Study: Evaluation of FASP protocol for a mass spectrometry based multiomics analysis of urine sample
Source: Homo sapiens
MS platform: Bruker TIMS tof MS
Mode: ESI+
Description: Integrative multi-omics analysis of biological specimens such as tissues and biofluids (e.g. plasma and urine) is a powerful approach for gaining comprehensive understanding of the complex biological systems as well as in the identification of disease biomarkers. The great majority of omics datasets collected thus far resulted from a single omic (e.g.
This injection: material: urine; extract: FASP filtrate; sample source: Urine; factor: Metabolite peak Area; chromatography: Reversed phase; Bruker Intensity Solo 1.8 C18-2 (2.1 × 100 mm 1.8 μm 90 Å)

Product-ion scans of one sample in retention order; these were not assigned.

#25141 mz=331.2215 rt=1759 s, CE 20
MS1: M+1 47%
311.6711=10%,240.2379=55%,
237.2098=10%,216.9392=20%,
167.8954=35%,165.8987=78%,
136.0595=33%,120.9568=48%,
91.0809=11%,71.0852=100%,
61.0392=47%,55.9343=24%

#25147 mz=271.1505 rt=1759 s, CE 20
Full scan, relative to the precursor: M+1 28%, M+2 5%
255.9840=14%,228.2403=14%,
225.2795=14%,205.1422=14%,
194.9350=79%,183.8104=14%,
138.0668=14%,126.0340=14%,
106.0210=14%,90.9032=30%,
81.0675=100%,54.9585=14%

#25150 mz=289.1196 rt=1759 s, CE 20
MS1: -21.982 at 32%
289.1224=100%,276.8967=19%,
275.1810=19%,232.0817=19%,
230.9911=19%,218.8342=19%,
184.2048=19%,166.9609=58%,
149.9048=65%,144.9467=19%,
137.0751=19%,103.0864=19%,
81.0732=19%

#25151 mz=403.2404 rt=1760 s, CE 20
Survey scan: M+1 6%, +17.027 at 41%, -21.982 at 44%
403.2396=100%,347.9417=6%,
346.4189=6%,309.0628=6%,
267.9575=17%,250.9594=6%,
197.9599=28%,195.9547=6%,
170.0319=6%,131.9891=6%,
117.8875=6%,97.1023=6%,
42.0459=6%

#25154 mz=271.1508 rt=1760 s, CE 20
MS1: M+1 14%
266.7162=20%,243.8987=20%,
231.7992=20%,220.2174=20%,
168.9454=72%,163.8747=20%,
153.0869=72%,114.1093=20%,
43.0539=100%

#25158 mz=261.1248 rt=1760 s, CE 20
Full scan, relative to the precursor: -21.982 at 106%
261.1245=100%,224.7325=29%,
173.3435=29%,163.3158=29%,
151.3880=29%,130.3187=29%,
117.3386=29%,111.2729=29%,
67.9036=29%,65.9697=29%,
52.7910=29%,40.7755=29%

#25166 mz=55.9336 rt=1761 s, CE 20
55.9354=100%,47.5753=16%

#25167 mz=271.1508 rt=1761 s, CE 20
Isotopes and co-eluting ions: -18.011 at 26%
254.2440=100%,198.8519=18%,
150.9320=73%,134.8923=49%,
128.9444=18%,121.1279=18%,
47.0003=18%

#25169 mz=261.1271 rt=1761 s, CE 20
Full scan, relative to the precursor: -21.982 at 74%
252.2358=18%,229.7792=18%,
219.9516=18%,193.0898=39%,
178.9442=43%,159.9703=100%,
117.9796=18%,115.8587=18%,
81.8975=18%,45.9076=18%

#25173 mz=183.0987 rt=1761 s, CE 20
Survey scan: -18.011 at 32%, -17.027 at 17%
176.9252=30%,140.9424=30%,
76.9356=30%,53.0367=100%

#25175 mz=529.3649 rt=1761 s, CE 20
523.2945=19%,489.8972=19%,
478.6976=19%,464.4584=19%,
463.0233=19%,460.9558=19%,
412.1877=19%,361.0805=19%,
330.8237=32%,315.1830=100%,
264.0380=19%,259.9163=74%,
186.1233=19%,167.1041=92%

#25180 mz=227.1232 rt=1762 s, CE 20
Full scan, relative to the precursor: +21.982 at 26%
182.1266=22%,76.1106=22%,
51.0224=100%

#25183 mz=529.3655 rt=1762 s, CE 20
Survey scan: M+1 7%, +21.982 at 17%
489.3477=21%,481.3629=21%,
456.5358=21%,451.7962=21%,
451.7062=95%,441.2680=21%,
403.2240=29%,380.8648=21%,
319.2866=21%,315.1792=100%,
291.2252=26%,224.8904=21%,
221.1116=21%,160.0821=21%,
144.8711=21%,135.9878=21%,
106.9032=21%,105.1424=21%

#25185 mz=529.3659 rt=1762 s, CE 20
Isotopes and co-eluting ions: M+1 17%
479.8193=57%,362.0817=20%,
335.2514=61%,312.7375=20%,
297.2956=20%,296.9325=20%,
289.0340=20%,276.8432=28%,
237.1490=48%,177.1095=65%,
150.9609=20%,145.1133=20%,
133.0856=100%,127.8841=87%,
122.1125=20%,121.1522=20%,
121.0619=89%,86.1017=74%

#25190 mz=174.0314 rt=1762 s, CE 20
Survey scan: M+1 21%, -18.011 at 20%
129.4482=100%,108.7310=100%,
92.4873=100%,88.9634=100%,
71.1801=100%,57.8898=100%,
53.5612=100%,41.1296=100%

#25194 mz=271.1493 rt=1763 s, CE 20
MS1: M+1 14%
227.8535=17%,172.8802=17%,
150.9141=70%,148.9883=100%,
118.0479=17%,82.9864=17%,
62.0852=17%

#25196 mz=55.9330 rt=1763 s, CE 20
55.9331=53%,53.9382=100%

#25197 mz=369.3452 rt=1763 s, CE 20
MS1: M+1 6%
369.3451=17%,316.9374=9%,
254.2969=9%,231.9122=36%,
222.0030=9%,218.8460=45%,
194.2204=9%,171.8612=31%,
147.1218=44%,91.0565=33%,
57.0682=100%

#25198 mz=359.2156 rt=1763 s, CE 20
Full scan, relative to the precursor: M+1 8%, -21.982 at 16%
339.3641=20%,321.9940=20%,
280.1887=20%,271.7502=20%,
269.7846=20%,233.9236=56%,
177.0715=20%,171.8073=20%,
89.0582=100%

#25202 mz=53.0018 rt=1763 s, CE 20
53.0047=100%,48.2869=35%,
45.6418=35%

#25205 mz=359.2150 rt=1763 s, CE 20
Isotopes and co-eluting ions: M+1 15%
330.6878=17%,260.0233=17%,
241.9585=17%,206.8237=26%,
199.1889=17%,176.9252=17%,
149.9041=53%,116.9745=100%,
102.8727=17%,67.9736=17%,
43.0529=96%,42.9228=17%

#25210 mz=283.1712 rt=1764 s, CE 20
164.9171=31%,163.1454=21%,
160.9090=32%,107.8935=6%,
106.0631=28%,69.0689=30%,
57.0845=28%,57.0685=23%,
55.5673=6%,55.5017=6%,
55.4150=9%,55.0516=14%,
52.7430=6%,45.0871=6%,
45.0328=51%,43.0540=100%,
43.0173=23%,40.3911=6%

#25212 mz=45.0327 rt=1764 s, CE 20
42.2990=100%,42.2745=100%

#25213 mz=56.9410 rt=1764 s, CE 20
54.6804=100%,46.0078=100%

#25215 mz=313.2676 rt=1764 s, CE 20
303.8132=13%,220.9224=13%,
204.0630=13%,132.9623=13%,
57.0693=100%,52.9578=13%

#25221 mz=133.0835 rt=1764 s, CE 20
89.0570=78%,65.0892=20%,
54.9317=20%,45.0323=100%

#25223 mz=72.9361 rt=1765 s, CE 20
70.1469=30%,55.9337=100%,
43.8306=30%,43.6175=30%

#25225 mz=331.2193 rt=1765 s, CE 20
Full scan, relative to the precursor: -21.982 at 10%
331.2197=100%,313.2708=30%,
250.9852=23%,245.9498=13%,
230.9121=40%,210.9687=34%,
197.9410=12%,191.1091=13%,
180.9149=28%,179.9186=36%,
148.9899=7%,132.9115=27%,
130.9763=40%,111.9005=7%,
99.9981=7%,89.0850=7%,
83.0208=35%,57.0678=41%

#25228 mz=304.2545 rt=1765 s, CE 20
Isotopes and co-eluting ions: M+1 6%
252.7978=33%,241.7825=33%,
154.8596=33%,137.9560=100%,
67.0644=33%,56.9726=33%,
55.9335=70%

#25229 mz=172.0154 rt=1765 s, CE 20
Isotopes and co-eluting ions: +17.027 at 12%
158.1827=100%,112.1001=100%,
110.0857=100%,85.9781=100%

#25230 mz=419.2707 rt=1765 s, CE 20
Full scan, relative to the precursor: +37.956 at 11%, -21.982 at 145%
419.2714=100%,363.2820=12%,
350.2911=12%,347.3878=12%,
340.2681=12%,325.3363=12%,
255.7608=31%,241.8070=12%,
223.9980=12%,211.9649=12%,
166.0711=12%

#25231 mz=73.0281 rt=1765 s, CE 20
64.2109=21%,55.9333=100%,
55.3893=21%,46.0505=21%

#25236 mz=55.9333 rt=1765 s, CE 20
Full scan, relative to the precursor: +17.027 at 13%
55.9323=100%,46.6583=45%

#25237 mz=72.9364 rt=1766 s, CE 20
72.9370=100%,57.7846=13%,
44.8300=13%

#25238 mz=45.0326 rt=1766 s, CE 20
42.1693=100%

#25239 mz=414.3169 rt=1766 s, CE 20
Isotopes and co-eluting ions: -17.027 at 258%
351.1152=11%,295.8664=12%,
295.8340=18%,288.1556=11%,
271.1484=66%,267.0857=56%,
236.9073=11%,228.8415=11%,
216.7559=11%,209.1142=39%,
189.8362=11%,186.2219=11%,
165.0920=41%,145.8564=11%,
121.0639=66%,65.9161=11%,
60.0075=11%,45.0332=100%

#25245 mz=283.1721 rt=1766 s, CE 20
266.9164=7%,260.6370=7%,
259.8864=7%,248.9863=7%,
207.5806=7%,121.0989=31%,
109.0724=34%,88.3744=7%,
71.4588=7%,67.1880=7%,
62.5145=7%,57.0689=84%,
47.8880=7%,45.0330=100%,
43.0544=62%,42.1437=7%,
41.0377=30%,40.9614=7%

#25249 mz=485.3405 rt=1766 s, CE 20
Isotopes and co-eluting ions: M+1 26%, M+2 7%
476.1906=4%,457.1506=4%,
407.7994=18%,363.2820=4%,
361.4152=31%,359.2139=13%,
351.2454=12%,262.9715=4%,
209.1144=17%,155.8469=4%,
152.8322=4%,116.0889=4%,
90.1055=4%,65.0107=20%,
61.0617=22%,45.0329=100%

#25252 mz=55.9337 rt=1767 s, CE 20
55.9335=100%,44.1882=24%

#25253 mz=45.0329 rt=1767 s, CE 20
44.5211=100%

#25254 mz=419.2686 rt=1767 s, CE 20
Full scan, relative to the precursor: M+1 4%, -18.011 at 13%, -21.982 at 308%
419.2690=100%,360.0443=47%,
359.2132=34%,348.3846=8%,
337.0287=8%,328.2286=8%,
293.8721=34%,195.2425=8%,
159.8436=8%,110.0989=8%,
101.9692=8%

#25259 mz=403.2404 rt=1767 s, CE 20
385.1249=23%,353.9482=23%,
313.2937=23%,304.2547=92%,
279.2476=23%,268.8097=23%,
262.0548=23%,220.8173=23%,
198.9898=90%,171.0993=23%,
154.9533=51%,133.9085=100%,
89.9415=23%,55.0180=23%

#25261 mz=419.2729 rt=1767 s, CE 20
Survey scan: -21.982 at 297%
419.2713=100%,348.1797=45%,
303.3148=12%,271.1080=12%,
261.8997=75%,257.8304=34%,
247.8864=12%,234.0444=12%,
232.1511=12%,230.2393=12%,
227.2773=12%,204.9513=41%,
166.0225=12%,163.8747=12%,
100.0861=12%,99.0323=12%,
81.1072=12%,57.9256=12%

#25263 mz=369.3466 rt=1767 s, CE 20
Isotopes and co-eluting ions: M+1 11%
366.3862=17%,356.1516=17%,
333.2766=17%,320.8838=17%,
265.9415=17%,215.1759=88%,
165.0864=100%,162.1329=67%,
121.1279=17%,112.1367=17%,
83.0181=77%,66.9820=17%,
61.9887=17%,45.0331=92%

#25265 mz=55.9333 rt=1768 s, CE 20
55.9348=100%,49.5976=8%,
43.2612=8%

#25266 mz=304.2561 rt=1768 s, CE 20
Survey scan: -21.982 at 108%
202.8954=100%,193.1219=98%,
179.1355=15%,150.9344=74%,
66.0795=15%,55.9344=64%

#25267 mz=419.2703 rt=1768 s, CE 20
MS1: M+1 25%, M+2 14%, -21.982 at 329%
419.2720=100%,351.9875=13%,
348.8571=13%,275.9566=59%,
261.8007=76%,259.8661=13%,
259.8358=13%,249.1104=13%,
248.7929=13%,238.8857=65%,
238.3003=13%,227.8345=13%,
80.9261=13%,67.0721=13%,
42.0132=13%,41.9827=13%

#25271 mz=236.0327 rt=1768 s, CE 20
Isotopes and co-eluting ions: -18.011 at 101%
181.9043=77%,158.9722=85%,
112.1534=17%,103.0064=100%,
101.9661=17%,53.0402=70%,
40.0183=19%

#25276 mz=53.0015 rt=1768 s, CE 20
50.5954=100%,42.0459=100%,
40.9122=100%

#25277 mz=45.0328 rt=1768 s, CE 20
40.8498=100%

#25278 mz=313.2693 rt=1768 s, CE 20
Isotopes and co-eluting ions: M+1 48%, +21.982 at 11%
307.1316=21%,299.7123=21%,
291.8465=21%,174.0270=21%,
162.9966=21%,146.9404=21%,
93.0686=21%,64.9777=21%,
56.9656=100%,53.9379=69%,
51.9901=21%

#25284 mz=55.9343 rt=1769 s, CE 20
53.6348=100%

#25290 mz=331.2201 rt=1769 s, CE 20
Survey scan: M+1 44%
282.3185=10%,212.8858=37%,
210.9592=74%,183.9639=10%,
178.9170=46%,173.1283=10%,
173.0828=10%,150.9125=43%,
133.9075=19%,120.8617=10%,
103.0896=10%,92.0253=10%,
57.0803=37%,55.9339=100%,
53.9460=10%

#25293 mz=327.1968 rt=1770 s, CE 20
252.1560=15%,176.9164=37%,
150.8798=15%,113.0774=15%,
43.0290=100%

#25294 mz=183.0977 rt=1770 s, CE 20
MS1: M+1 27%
178.2111=90%,160.8865=90%,
128.5039=90%,112.3665=100%,
111.3873=90%,57.3053=90%,
47.0348=90%,45.6418=90%

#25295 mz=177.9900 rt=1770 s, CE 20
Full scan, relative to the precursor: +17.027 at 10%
162.5294=90%,154.9652=90%,
145.5662=90%,92.3422=90%,
87.1347=90%,56.7469=100%,
51.9991=90%

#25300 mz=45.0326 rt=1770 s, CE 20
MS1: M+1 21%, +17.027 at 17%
42.9300=100%

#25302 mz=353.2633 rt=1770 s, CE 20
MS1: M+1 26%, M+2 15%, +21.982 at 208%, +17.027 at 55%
335.1608=42%,215.8636=14%,
190.2240=14%,133.0843=47%,
68.9724=14%,45.0372=73%,
45.0314=100%

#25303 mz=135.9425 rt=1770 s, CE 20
122.1246=20%,101.6140=20%,
99.9981=20%,96.6444=20%,
92.6324=20%,74.4741=20%,
56.9667=100%,46.1187=20%

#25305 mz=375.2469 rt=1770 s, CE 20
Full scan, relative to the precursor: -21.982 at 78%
375.2468=100%,364.2653=2%,
347.0335=2%,297.9083=2%,
268.7118=2%,250.9506=6%,
249.1075=12%,196.7961=2%,
174.0063=2%,164.9813=9%,
101.0444=2%,71.0831=16%,
70.0101=2%,51.9538=2%,
50.0591=2%

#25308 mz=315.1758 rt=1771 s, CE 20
292.8307=100%,285.9640=33%,
260.8831=33%,251.8965=33%,
232.9685=33%,215.8267=33%,
190.9009=33%,176.0023=33%,
174.1265=33%,172.2031=33%,
168.8106=33%,102.9126=33%,
87.9612=33%,74.0448=33%,
65.9135=33%

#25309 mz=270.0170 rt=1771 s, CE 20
266.2082=22%,252.9553=22%,
204.0226=22%,170.8363=22%,
158.1946=22%,149.0115=100%,
116.0415=22%,105.0394=51%,
73.0284=98%

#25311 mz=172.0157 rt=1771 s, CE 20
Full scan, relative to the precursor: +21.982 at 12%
140.1170=100%,134.0774=100%,
104.1359=100%,56.9347=100%

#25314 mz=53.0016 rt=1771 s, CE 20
53.0011=100%,44.6281=17%,
42.6236=17%

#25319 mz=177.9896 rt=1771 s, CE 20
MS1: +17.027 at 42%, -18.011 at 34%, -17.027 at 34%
164.6482=20%,159.9588=20%,
120.6544=20%,119.0473=100%,
106.6953=20%,100.7966=20%,
59.5663=20%,45.1335=20%,
44.7206=20%

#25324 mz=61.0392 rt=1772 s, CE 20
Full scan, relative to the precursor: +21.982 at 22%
48.2869=82%,46.6271=100%,
40.1995=82%

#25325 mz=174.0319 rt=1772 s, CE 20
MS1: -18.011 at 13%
144.7651=100%,126.7691=100%,
107.3066=100%,98.0556=100%,
97.4340=100%,91.6006=100%,
44.4435=100%,42.8322=100%,
41.7772=100%

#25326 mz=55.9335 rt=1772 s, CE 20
55.9354=100%

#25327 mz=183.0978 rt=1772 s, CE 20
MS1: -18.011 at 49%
136.5346=100%,131.0248=100%,
128.6197=100%,127.3360=100%,
96.2646=100%,96.0797=100%,
72.9547=100%,67.8415=100%,
59.3797=100%,55.8394=100%,
52.1999=100%,51.5648=100%,
46.7291=100%

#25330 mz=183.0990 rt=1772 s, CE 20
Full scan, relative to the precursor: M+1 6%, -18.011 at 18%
175.1900=16%,170.8466=16%,
122.8361=16%,116.9593=16%,
83.0322=16%,75.9928=16%,
73.0702=16%,70.0284=82%,
53.0379=100%

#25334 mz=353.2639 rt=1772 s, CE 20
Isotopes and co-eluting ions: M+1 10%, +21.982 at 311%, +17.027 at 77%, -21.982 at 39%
289.0340=12%,265.8109=12%,
240.2380=12%,239.2864=12%,
165.0897=100%,160.0941=12%,
150.1375=12%,147.9552=75%,
124.1211=74%,121.0620=83%,
111.9005=12%,79.0034=12%,
73.0274=64%,61.0370=84%,
57.0860=16%,57.0674=20%

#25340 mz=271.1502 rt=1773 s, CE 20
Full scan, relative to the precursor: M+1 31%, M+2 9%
254.2435=90%,228.8177=19%,
209.9630=100%,171.0829=19%,
170.9124=44%,170.8075=19%,
151.9109=69%,148.9839=81%,
131.8410=19%,131.1255=19%,
121.0652=77%,80.0601=42%,
47.9022=19%,43.0535=71%,
42.9310=19%

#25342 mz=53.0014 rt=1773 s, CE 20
53.0013=100%

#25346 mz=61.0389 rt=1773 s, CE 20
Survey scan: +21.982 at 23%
48.0589=100%
